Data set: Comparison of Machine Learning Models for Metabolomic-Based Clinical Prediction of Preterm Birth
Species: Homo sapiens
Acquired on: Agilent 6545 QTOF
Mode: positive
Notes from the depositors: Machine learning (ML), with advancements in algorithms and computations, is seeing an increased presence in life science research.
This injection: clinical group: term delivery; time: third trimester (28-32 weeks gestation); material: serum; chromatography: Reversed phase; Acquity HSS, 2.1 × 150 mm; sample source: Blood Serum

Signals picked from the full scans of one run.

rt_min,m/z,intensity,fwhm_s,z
7.98,385.221,1.9e3,4,1
7.98,278.144,1.1e3,7,-
7.98,303.156,8.5e2,5,-
7.98,247.178,7.1e2,3,-
7.99,225.196,2.0e3,4,1
7.99,367.211,1.2e3,5,1
7.99,178.123,1.1e3,4,-
7.99,208.134,6.5e2,4,-
7.99,355.237,5.5e2,3,-
7.99,172.169,3.2e3,4,1
7.99,212.088,8.0e2,4,-
8.00,425.260,1.5e3,11,2
8.00,285.177,5.8e2,8,-
8.02,249.205,5.4e2,4,-
8.02,335.182,1.5e3,8,-
8.02,251.162,1.4e3,4,-
8.02,281.135,6.3e2,5,-
8.03,273.146,2.3e3,5,1
8.03,249.146,2.8e3,11,1
8.04,221.151,4.1e3,8,1
8.04,385.138,9.6e2,4,-
8.05,345.215,7.2e2,5,-
8.05,247.130,1.6e3,4,1
8.06,265.141,1.4e3,10,-
8.06,225.148,9.9e2,4,-
8.07,223.130,2.2e3,4,-
8.07,275.161,1.7e3,8,1
8.07,321.166,1.0e3,5,-
8.08,81.520,1.4e3,118,-
8.09,403.250,9.4e2,5,-
8.09,381.234,6.1e2,11,-
8.09,105.935,5.4e2,57,-
8.09,128.951,1.5e3,89,-
8.09,209.153,5.4e2,5,-
8.10,61.007,1.7e3,117,-
8.10,261.110,5.3e2,5,-
8.10,307.187,1.8e3,4,-
8.10,358.294,6.6e2,4,-
8.11,254.085,5.3e2,5,-
8.12,178.123,4.1e3,4,1
8.12,212.088,5.9e2,4,-
8.12,417.245,6.0e2,8,-
8.14,425.214,9.1e2,7,-
8.15,271.130,1.3e3,4,-
8.15,265.104,6.4e2,8,-
8.17,305.172,1.0e3,7,-
8.18,369.224,4.4e3,4,1
8.18,337.161,1.6e3,6,1
8.18,457.272,5.5e2,9,-
8.18,325.161,2.5e3,11,1
8.18,305.208,8.7e2,5,-
8.18,652.399,5.3e2,10,-
8.19,307.151,1.6e3,12,-
8.19,257.071,1.3e3,4,-
8.19,224.096,8.4e2,4,-
8.19,183.069,5.9e2,4,-
8.20,472.302,2.5e3,3,1
8.20,450.320,1.2e3,3,1
8.20,383.174,1.1e3,3,-
8.20,414.299,1.1e3,3,-
8.20,240.068,7.9e2,4,-
8.20,140.068,7.2e2,6,-
8.20,230.113,6.9e2,4,-
8.20,607.396,5.8e2,8,-
8.20,285.065,1.7e3,4,-
8.20,432.310,9.3e2,3,-
8.20,630.386,8.4e2,10,2
8.20,244.637,5.8e2,3,-
8.20,373.219,5.8e2,5,-
8.21,353.156,2.2e3,4,1
8.21,302.305,1.9e3,4,1
8.21,317.171,7.5e2,5,-
8.21,179.143,1.6e3,4,-
8.22,219.135,2.4e3,5,-
8.22,265.176,1.3e3,6,-
8.22,223.167,6.1e2,12,-
8.23,606.382,1.5e3,6,-
8.23,371.240,8.2e2,5,-
8.23,608.374,1.1e3,10,2
8.24,275.123,7.8e2,4,-
8.24,264.097,6.6e2,3,-
8.24,309.130,2.5e3,4,1
8.24,155.570,5.5e2,3,-
8.25,405.188,1.4e3,4,1
8.25,343.208,1.3e3,6,1
8.25,329.315,7.6e2,5,-
8.25,213.148,5.6e2,3,-
8.25,176.143,2.1e3,4,-
8.25,253.140,1.0e3,4,-
8.25,333.166,6.7e2,8,-
8.26,387.179,1.9e3,4,1
8.26,404.206,1.5e3,3,-
8.26,323.145,9.3e2,8,-
8.27,586.360,1.2e3,10,2
8.27,374.227,5.4e2,4,-
8.28,542.334,1.5e3,11,-
8.28,564.347,1.4e3,10,2
8.28,425.135,1.2e3,4,1
8.28,321.162,5.8e2,5,-
8.28,295.151,2.0e3,8,-
8.29,396.240,8.6e2,10,-
8.29,269.208,7.2e2,4,-
8.29,291.205,6.9e2,4,-
8.29,224.604,5.6e2,3,-
8.30,259.130,2.5e3,8,-
8.30,262.178,1.7e3,4,-
8.30,520.822,8.3e2,10,2
8.30,285.205,2.1e3,3,1
8.30,303.216,1.3e3,4,-
8.31,191.599,7.8e2,3,-
8.31,374.226,7.2e2,11,-
8.31,418.252,6.2e2,14,-
8.31,171.086,5.4e2,3,-
8.33,520.321,1.6e3,10,-
8.33,253.178,1.3e3,7,-
8.33,542.835,8.8e2,10,-
8.33,349.161,8.6e2,9,-
8.33,280.190,7.7e2,6,-
8.34,498.308,1.5e3,11,2
8.34,681.437,9.7e2,13,-
8.35,198.185,1.6e3,4,-
8.35,412.320,5.5e2,5,-
8.36,235.130,5.3e2,7,-
8.37,309.166,1.4e3,6,-
8.37,279.192,2.1e3,6,-
8.37,637.410,1.4e3,16,-
8.37,255.156,9.6e2,3,-
8.37,459.195,5.8e2,3,-
8.37,208.115,5.3e2,2,-
8.38,407.182,2.6e3,3,1
8.38,224.604,1.7e3,4,2
8.38,453.179,9.2e2,3,-
8.38,232.590,8.5e2,3,-
8.38,476.186,6.4e2,3,-
8.38,337.197,6.1e2,9,-
8.38,175.111,5.8e2,3,-
8.39,281.172,1.4e3,6,-
8.39,476.295,1.3e3,12,2
8.39,221.117,9.2e2,3,-
8.39,388.200,7.7e2,3,-
8.39,342.177,5.3e2,3,-
8.39,593.385,2.4e3,11,1
8.39,262.144,2.1e3,4,-
8.39,374.163,1.5e3,4,1
8.39,208.099,7.4e2,4,-
8.39,161.096,5.5e2,4,-
8.40,199.094,9.6e2,4,-
8.40,414.298,9.4e2,3,-
8.40,187.586,7.1e2,4,-
8.40,450.320,2.3e3,4,1
8.40,339.153,2.3e3,4,1
8.40,315.134,2.1e3,3,2
8.40,178.581,1.7e3,4,2
8.40,432.309,8.0e2,3,-
8.41,472.302,2.3e3,3,1
8.41,367.172,2.0e3,4,1
8.41,233.153,9.7e2,4,-
8.41,324.038,7.4e2,4,-
8.41,555.225,6.9e2,3,-
8.41,121.029,1.2e3,3,-
8.41,454.282,1.1e3,11,2
8.41,269.147,1.1e3,4,-
8.41,180.038,8.8e2,4,-
8.41,278.116,7.0e2,3,2
8.41,261.052,6.1e2,6,-
8.41,276.165,5.4e2,11,-
8.42,242.070,4.4e3,3,2
8.42,307.048,4.4e3,4,1
8.42,269.172,2.2e3,4,-
8.42,137.523,1.4e3,4,-
8.42,340.023,1.2e3,3,-
8.42,159.525,1.2e3,4,-
8.42,93.989,1.1e3,5,-
8.42,353.114,9.3e2,2,-
8.42,250.056,8.2e2,2,-
8.42,347.182,6.8e2,5,-
8.42,269.111,6.8e2,3,-
8.42,114.502,1.2e3,5,-
8.43,275.161,2.8e3,11,-
8.43,172.052,1.6e3,5,2
8.43,181.039,8.8e2,4,-
8.43,544.404,6.2e2,10,-
8.44,152.040,1.5e3,4,-
8.44,549.360,3.5e3,11,1
8.44,209.117,9.6e2,4,-
8.44,174.560,5.9e2,3,-
8.45,179.106,6.3e2,4,-
8.45,251.127,1.7e3,4,-
8.45,255.099,5.6e2,4,-
8.46,130.966,6.4e2,88,-
8.46,437.193,2.1e3,3,1
8.46,432.268,8.4e2,11,2
8.48,500.378,6.0e2,11,-
8.49,439.229,8.3e2,4,-
8.49,147.031,6.2e2,127,-
8.49,410.256,5.4e2,11,-
8.49,333.203,2.0e3,4,1
8.50,489.302,1.1e3,8,-
8.50,337.161,2.2e3,4,1
8.50,219.175,6.8e2,4,-
8.52,561.359,1.3e3,8,-
8.52,659.407,5.6e2,12,2
8.52,445.198,5.5e2,11,-
8.53,339.177,2.2e3,4,1
8.53,363.177,1.2e3,4,-
8.53,231.136,2.1e3,4,-
8.54,121.088,3.3e3,4,-
8.54,335.218,7.6e2,9,-
8.55,122.096,2.6e3,4,-
8.55,306.206,1.0e3,5,-
8.55,106.065,5.3e2,3,-
8.55,491.298,7.2e2,20,-
8.56,297.178,3.2e3,4,1
8.56,269.208,1.5e3,4,-
8.56,475.288,5.3e2,5,-
8.57,160.957,5.4e2,86,-
8.57,456.351,5.9e2,10,-
8.57,637.895,5.4e2,10,-
8.58,305.208,2.6e3,9,-
8.58,317.172,6.3e2,8,-
8.58,321.166,3.9e3,4,1
8.58,335.182,1.9e3,7,1
8.58,615.381,9.4e2,11,2
8.58,186.185,9.2e2,6,-
8.60,249.146,7.3e2,5,-
8.60,415.210,5.9e2,4,-
8.60,315.156,1.1e3,4,-
8.61,469.287,8.8e2,13,-
8.61,419.239,5.4e2,4,-
8.61,195.583,5.5e2,3,-
8.62,323.145,2.3e3,4,1
8.62,593.870,6.6e2,10,-
8.63,223.130,8.5e2,8,-
8.65,348.989,2.0e3,4,-
8.65,297.065,7.3e2,4,-
8.65,349.197,5.9e2,6,-
8.65,236.095,5.5e2,3,-
8.66,350.986,2.0e3,4,-
8.66,571.355,1.3e3,11,2
8.66,98.984,5.8e2,6,-
8.66,289.177,8.5e2,4,-
8.66,317.135,8.1e2,4,-
8.66,329.004,6.9e2,7,-
8.67,447.273,1.2e3,14,2
8.67,239.125,9.0e2,3,-
8.67,327.007,6.1e2,5,-
8.67,373.255,1.5e3,6,1
8.67,255.195,1.1e3,5,-
8.68,221.151,2.8e3,9,-
8.69,237.184,8.5e2,4,-
8.69,327.156,6.1e2,4,-
8.70,549.344,1.1e3,11,-
8.70,271.190,8.6e2,4,-
8.70,258.279,8.3e2,7,-
8.70,435.234,5.5e2,4,-
8.70,257.175,1.2e3,4,-
8.71,184.591,8.9e2,4,-
8.71,345.203,7.4e2,5,-
8.71,164.078,8.1e2,4,-
8.71,517.275,7.3e2,3,-
8.72,200.106,1.9e3,4,2
8.72,425.260,1.6e3,12,2
8.72,277.141,1.5e3,5,-
8.72,549.843,6.0e2,12,-
8.72,664.423,9.7e2,7,-
8.72,527.830,6.2e2,13,-
8.72,220.620,5.6e2,3,-
8.73,265.141,3.0e3,3,1
8.73,304.299,1.2e3,4,-
8.73,293.136,1.8e3,4,-
8.73,341.156,9.6e2,4,-
8.74,96.960,8.3e2,33,-
8.74,324.216,6.6e2,4,-
8.74,363.177,2.0e3,4,1
8.74,403.248,1.6e3,13,2
8.74,179.107,1.0e3,5,-
8.75,422.783,5.5e2,12,-
8.76,235.166,1.5e3,5,-
8.76,195.583,9.9e2,4,-
8.76,505.817,5.3e2,13,-
8.76,188.070,2.0e3,3,-
8.76,132.080,1.1e3,3,-
8.77,122.097,1.6e3,5,-
8.77,263.156,1.1e3,4,-
8.77,527.329,1.1e3,11,-
8.78,186.956,1.1e3,116,-
8.78,381.736,6.4e2,11,-
8.79,237.146,3.3e3,4,1
8.79,505.316,8.4e2,10,-
8.81,381.234,1.6e3,13,-
8.81,386.252,8.2e2,4,-
8.81,407.182,7.2e2,3,-
8.81,351.215,7.0e2,5,-
8.81,376.259,6.4e2,3,-
8.81,695.453,2.1e3,11,-
8.81,468.307,8.3e2,4,-
8.81,393.285,6.5e2,4,-
8.81,313.164,6.3e2,3,-
8.81,359.221,5.7e2,11,-
8.82,739.479,9.5e2,12,1
8.83,279.156,1.8e3,5,-
8.83,357.203,9.8e2,4,-
8.83,320.191,6.2e2,11,-
8.83,453.244,5.4e2,5,-
8.83,347.218,5.3e2,5,-
8.83,163.586,1.4e3,4,-
8.83,331.141,6.9e2,4,-
8.84,254.100,9.9e2,4,-
8.84,777.393,7.5e2,2,-
8.84,415.210,5.9e2,4,-
8.86,172.169,3.3e3,4,1
8.86,234.148,1.2e3,5,-
8.86,404.219,7.2e2,4,-
8.86,432.251,6.6e2,4,-
8.86,194.118,4.3e3,5,1
8.86,339.213,1.5e3,4,-
8.86,233.587,1.4e3,4,2
8.86,160.562,1.4e3,4,-
8.86,696.457,6.6e2,12,-
8.86,483.302,6.4e2,13,-
8.87,181.076,7.5e2,4,-
8.87,291.192,6.5e2,12,-
8.88,651.428,3.5e3,11,1
8.88,367.171,6.4e2,10,-
8.89,309.165,1.1e3,4,-
8.89,461.289,5.4e2,9,-
8.91,564.347,7.5e2,14,2
8.91,157.083,6.6e2,76,-
8.91,267.193,6.1e2,5,-
8.92,319.187,3.9e3,10,-
8.92,296.162,1.2e3,4,1
8.92,281.172,6.8e2,5,-
8.92,251.197,2.3e3,6,1
8.92,351.177,1.3e3,5,-
8.93,317.172,1.5e3,5,-
8.93,602.446,7.3e2,10,1
8.93,363.177,7.0e2,5,-
8.93,644.402,6.9e2,12,2
8.93,247.167,3.4e3,5,1
8.93,285.107,2.7e3,2,1
8.93,254.084,6.4e2,4,-
8.93,313.234,6.1e2,4,-
8.93,276.195,5.6e2,4,-
8.93,247.129,5.4e2,3,-
8.93,483.255,5.4e2,3,-
8.94,411.205,4.1e3,3,1
8.94,569.328,1.7e3,3,1
8.94,238.111,1.6e3,4,-
8.94,90.976,1.5e3,3,-
8.94,289.138,1.1e3,2,-
8.94,197.085,1.0e3,4,-
8.94,203.102,9.4e2,3,-
8.94,244.129,8.3e2,5,-
8.94,353.192,7.1e2,5,-
8.94,243.090,6.3e2,3,-
8.94,396.239,6.0e2,4,-
8.94,299.081,2.9e3,5,1
8.94,226.951,1.9e3,2,-
8.94,297.110,1.1e3,4,-
8.94,295.110,8.1e2,4,-
8.94,107.966,7.9e2,3,-
8.94,284.116,7.4e2,4,-
8.94,259.127,6.1e2,2,-
8.94,409.215,5.5e2,5,-
8.94,288.921,5.4e2,2,-
8.94,220.934,5.4e2,2,-
8.94,299.105,5.3e2,3,-
8.95,125.986,2.9e3,132,-
8.95,271.086,2.1e3,4,1
8.95,281.208,1.3e3,4,-
8.95,380.255,6.8e2,7,-
8.95,607.402,4.4e3,11,1
8.95,278.209,1.2e3,6,-
8.95,285.146,1.0e3,4,-
8.95,447.195,7.9e2,2,-
8.95,140.068,7.3e2,7,-
8.95,283.153,7.3e2,5,-
8.95,333.166,7.0e2,3,-
8.96,331.149,6.0e2,4,-
8.96,249.183,5.8e2,6,-
8.96,303.192,5.4e2,10,-
8.97,241.177,2.0e3,4,-
8.97,542.333,8.9e2,14,-
8.97,323.182,8.4e2,7,-
8.97,645.322,8.2e2,3,-
8.97,623.340,7.2e2,3,-
8.97,209.190,2.4e3,4,1
8.97,420.258,5.4e2,3,-
8.98,337.161,6.0e2,6,-
8.98,354.202,5.7e2,4,-
8.98,395.230,1.1e3,4,-
8.99,191.179,9.2e2,4,-
8.99,261.145,6.2e2,3,-
8.99,119.086,2.0e3,4,-
9.00,494.253,2.1e3,3,1
9.00,227.083,1.2e3,5,2
9.00,520.321,1.1e3,15,2
9.00,135.080,1.0e3,2,-
9.00,846.440,8.5e2,2,1
9.00,281.138,7.1e2,5,-
